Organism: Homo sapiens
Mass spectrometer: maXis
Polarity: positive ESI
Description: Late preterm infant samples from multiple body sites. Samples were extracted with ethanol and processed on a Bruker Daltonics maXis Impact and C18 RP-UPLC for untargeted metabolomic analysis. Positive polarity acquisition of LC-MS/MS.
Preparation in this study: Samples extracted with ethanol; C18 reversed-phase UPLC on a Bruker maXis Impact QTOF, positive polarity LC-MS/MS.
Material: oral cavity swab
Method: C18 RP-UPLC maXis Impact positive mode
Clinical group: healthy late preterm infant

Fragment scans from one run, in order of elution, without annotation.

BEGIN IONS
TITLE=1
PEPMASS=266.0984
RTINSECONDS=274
105.0383 100
150.9901 61
209.0338 30
169.0019 30
253.0250 22
212.9927 17
148.9959 16
163.0827 14
191.0222 9
95.0533 7
END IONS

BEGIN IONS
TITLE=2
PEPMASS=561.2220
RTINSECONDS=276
323.0923 100
341.1040 73
313.1071 45
215.0306 40
295.0960 30
197.0197 23
324.0955 16
255.0638 12
179.0083 12
342.1087 11
END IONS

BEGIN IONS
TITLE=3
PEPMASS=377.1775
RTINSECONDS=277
258.1122 100
215.0309 66
295.0970 46
197.0201 43
313.1087 27
105.0380 23
179.0085 22
197.0914 22
209.0764 11
191.0665 10
END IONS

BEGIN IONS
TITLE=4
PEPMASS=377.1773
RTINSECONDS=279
258.1121 100
215.0315 71
295.0975 52
197.0203 43
313.1087 30
197.0917 24
105.0380 24
179.0090 24
206.0966 12
209.0768 12
END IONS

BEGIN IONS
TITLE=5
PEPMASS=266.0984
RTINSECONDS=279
150.9899 100
169.0008 46
105.0383 45
212.9922 34
253.0264 34
209.0349 25
148.9959 14
231.0051 10
191.0226 10
207.0391 9
END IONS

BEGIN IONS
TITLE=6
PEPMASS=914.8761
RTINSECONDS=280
475.2403 100
583.3456 78
653.3866 74
227.1113 64
326.1832 50
453.2620 40
340.1740 33
455.2825 31
584.3496 28
249.1354 27
END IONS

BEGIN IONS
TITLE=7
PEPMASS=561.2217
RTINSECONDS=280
323.0930 100
341.1027 68
313.1063 50
295.0961 49
261.1219 42
215.0307 41
353.2426 34
197.0187 26
321.1790 20
324.0943 16
END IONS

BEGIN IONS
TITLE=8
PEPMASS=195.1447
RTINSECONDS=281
91.0574 100
81.0731 82
79.0577 61
93.0739 48
105.0736 45
105.0477 34
95.0896 32
135.0485 27
107.0889 24
95.0524 23
END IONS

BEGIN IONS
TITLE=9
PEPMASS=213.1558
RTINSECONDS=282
105.0379 100
149.0654 43
81.0737 23
91.0587 18
107.0903 16
93.0747 14
79.0576 14
95.0898 12
105.0741 10
95.0538 10
END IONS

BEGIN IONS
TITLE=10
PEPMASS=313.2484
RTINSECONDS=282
149.0648 100
105.0376 38
295.1424 24
147.1226 18
81.0733 17
109.1058 16
149.1377 16
93.0740 16
95.0894 16
121.1061 15
END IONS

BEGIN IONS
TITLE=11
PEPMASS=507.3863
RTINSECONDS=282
267.1657 100
277.2251 98
147.1225 50
295.2355 50
387.2184 39
151.1181 38
139.1171 35
261.1183 32
121.1047 30
125.1020 29
END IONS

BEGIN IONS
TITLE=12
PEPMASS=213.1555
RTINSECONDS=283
105.0377 100
149.0645 51
95.0531 18
106.0415 11
77.0417 8
150.0675 7
91.0575 5
81.0712 3
93.0727 3
79.0582 3
END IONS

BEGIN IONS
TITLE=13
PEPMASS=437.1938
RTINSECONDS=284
435.2874 100
377.1704 84
437.1925 83
435.2531 59
317.1452 28
133.1068 19
175.1182 19
378.1725 18
117.0738 16
417.2771 15
END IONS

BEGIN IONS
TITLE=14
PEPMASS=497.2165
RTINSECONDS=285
261.1183 100
497.2145 21
437.1928 19
377.1704 12
262.1225 11
175.1168 9
317.1454 7
117.0736 7
259.1035 6
438.1961 4
END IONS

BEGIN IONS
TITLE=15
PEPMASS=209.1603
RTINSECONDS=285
105.0377 100
149.0650 48
95.0534 11
77.0418 7
106.0413 4
END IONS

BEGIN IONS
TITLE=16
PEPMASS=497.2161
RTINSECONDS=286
261.1180 100
497.2164 31
437.1930 31
377.1707 25
259.1024 25
175.1173 13
317.1470 10
117.0730 9
262.1201 9
438.1952 8
END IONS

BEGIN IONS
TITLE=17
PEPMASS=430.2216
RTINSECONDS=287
149.0646 100
235.1403 24
105.0371 17
175.1177 13
150.0679 11
193.0928 6
113.0638 5
427.2811 5
89.0634 4
247.1253 4
END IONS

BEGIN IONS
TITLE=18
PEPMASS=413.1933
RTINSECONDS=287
149.0644 100
105.0372 19
150.0684 11
175.1175 6
235.1395 6
89.0634 4
159.0705 4
113.0642 4
115.0431 3
193.0924 3
END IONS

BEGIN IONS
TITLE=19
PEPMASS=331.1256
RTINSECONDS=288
149.0646 100
331.1248 58
105.0370 34
150.0696 10
123.0863 8
95.0885 7
141.0950 5
107.0888 4
197.0174 4
215.0294 4
END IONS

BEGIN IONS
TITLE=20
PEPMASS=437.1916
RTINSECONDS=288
435.1765 100
235.1400 63
377.1698 43
175.1171 38
317.1455 16
437.1906 15
378.1744 14
435.2831 14
435.2506 13
246.1495 11
END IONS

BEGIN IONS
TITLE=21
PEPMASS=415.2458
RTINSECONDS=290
125.0998 100
97.1041 83
189.1180 55
171.1074 44
261.1171 41
415.2453 30
227.1362 29
107.0879 26
83.0889 25
153.0950 22
END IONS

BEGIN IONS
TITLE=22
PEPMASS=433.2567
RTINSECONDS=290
245.1460 100
227.1349 81
189.1183 73
125.1000 56
97.1028 35
171.1058 30
175.1153 23
153.0944 21
246.1530 20
105.0377 17
END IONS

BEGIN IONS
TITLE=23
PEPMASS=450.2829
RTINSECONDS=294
227.1344 100
189.1174 46
125.1002 44
245.1448 41
415.2451 27
171.1067 23
97.1038 15
397.2366 15
228.1367 15
447.2521 10
END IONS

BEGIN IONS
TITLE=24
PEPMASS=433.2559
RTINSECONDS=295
227.1349 100
125.0999 70
189.1174 46
245.1460 35
171.1070 28
97.1040 23
415.2488 20
397.2360 13
431.2448 13
83.0872 11
END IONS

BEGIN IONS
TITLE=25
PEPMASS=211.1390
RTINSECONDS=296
105.0371 100
149.0646 43
95.0533 12
106.0398 10
150.0680 4
77.0411 4
105.0738 4
83.0519 3
91.0566 3
133.1035 3
END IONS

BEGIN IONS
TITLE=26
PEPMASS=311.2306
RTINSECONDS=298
149.0643 100
105.0367 50
293.2188 37
139.1155 29
151.1160 29
95.0885 27
165.1324 24
275.2092 23
93.0731 23
109.1039 23
END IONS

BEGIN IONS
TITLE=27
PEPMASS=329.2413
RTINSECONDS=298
149.0636 100
157.1272 38
105.0372 37
109.1045 35
139.1157 33
293.2189 32
155.1112 21
173.1218 16
151.1168 15
211.1409 14
END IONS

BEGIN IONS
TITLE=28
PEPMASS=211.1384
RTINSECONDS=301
105.0368 100
149.0642 47
95.0520 15
106.0400 8
77.0411 4
79.0563 3
82.9934 3
150.0680 3
105.0722 3
109.0682 2
END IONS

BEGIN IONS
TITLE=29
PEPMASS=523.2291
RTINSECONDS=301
523.2292 100
463.2079 82
403.1829 38
201.1335 25
464.2093 24
117.0731 23
283.1373 20
343.1599 17
143.0896 12
521.3172 10
END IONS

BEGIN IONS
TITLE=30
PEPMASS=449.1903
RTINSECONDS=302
449.1910 100
333.1031 5
447.2472 5
149.1001 4
233.0826 3
407.2465 3
193.1264 3
163.0792 3
229.0769 2
183.1090 2
END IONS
